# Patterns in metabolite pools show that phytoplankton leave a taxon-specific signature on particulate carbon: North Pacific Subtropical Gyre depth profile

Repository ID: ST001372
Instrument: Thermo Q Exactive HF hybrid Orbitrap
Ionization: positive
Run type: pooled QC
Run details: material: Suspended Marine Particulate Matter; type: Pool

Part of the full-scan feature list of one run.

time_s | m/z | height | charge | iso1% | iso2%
90 | 174.957 | 2.3e4 | - | - | -
90 | 131.118 | 2.2e4 | - | - | -
90 | 193.013 | 1.2e5 | - | - | -
90 | 253.118 | 1.2e5 | - | - | -
90 | 229.155 | 5.8e4 | - | - | -
90 | 157.061 | 2.1e4 | - | - | -
90 | 153.055 | 2.1e4 | - | - | -
91 | 181.128 | 3.2e4 | - | - | -
91 | 180.136 | 3.0e4 | - | - | -
91 | 139.123 | 2.2e4 | - | - | -
91 | 135.092 | 2.1e4 | - | - | -
91 | 181.159 | 2.5e4 | - | - | -
91 | 201.110 | 4.4e4 | - | - | -
91 | 202.083 | 2.0e4 | - | - | -
92 | 124.041 | 2.8e5 | - | - | -
92 | 223.108 | 9.6e4 | - | - | -
92 | 283.087 | 3.3e4 | - | - | -
92 | 166.086 | 2.5e4 | - | - | -
92 | 280.129 | 3.7e4 | - | - | -
93 | 196.083 | 2.7e5 | 1 | 7 | -
93 | 212.078 | 3.8e4 | - | - | -
93 | 194.068 | 7.1e4 | - | - | -
93 | 144.982 | 2.1e4 | - | - | -
94 | 294.179 | 1.2e5 | 2 | 27 | -
94 | 157.086 | 3.4e4 | - | - | -
94 | 222.663 | 2.2e4 | - | - | -
94 | 231.171 | 1.7e5 | 1 | 14 | -
94 | 214.116 | 4.7e4 | - | - | -
94 | 180.575 | 3.5e4 | - | - | -
94 | 100.510 | 2.0e4 | - | - | -
94 | 117.055 | 1.1e5 | - | - | -
95 | 171.099 | 6.3e4 | - | - | -
95 | 187.119 | 2.1e4 | - | - | -
95 | 159.560 | 2.1e4 | - | - | -
95 | 141.047 | 2.7e5 | - | - | -
95 | 111.045 | 1.7e5 | - | - | -
95 | 109.029 | 1.3e5 | - | - | -
95 | 126.055 | 7.5e4 | - | - | -
95 | 115.039 | 6.2e4 | - | - | -
95 | 157.086 | 2.7e4 | - | - | -
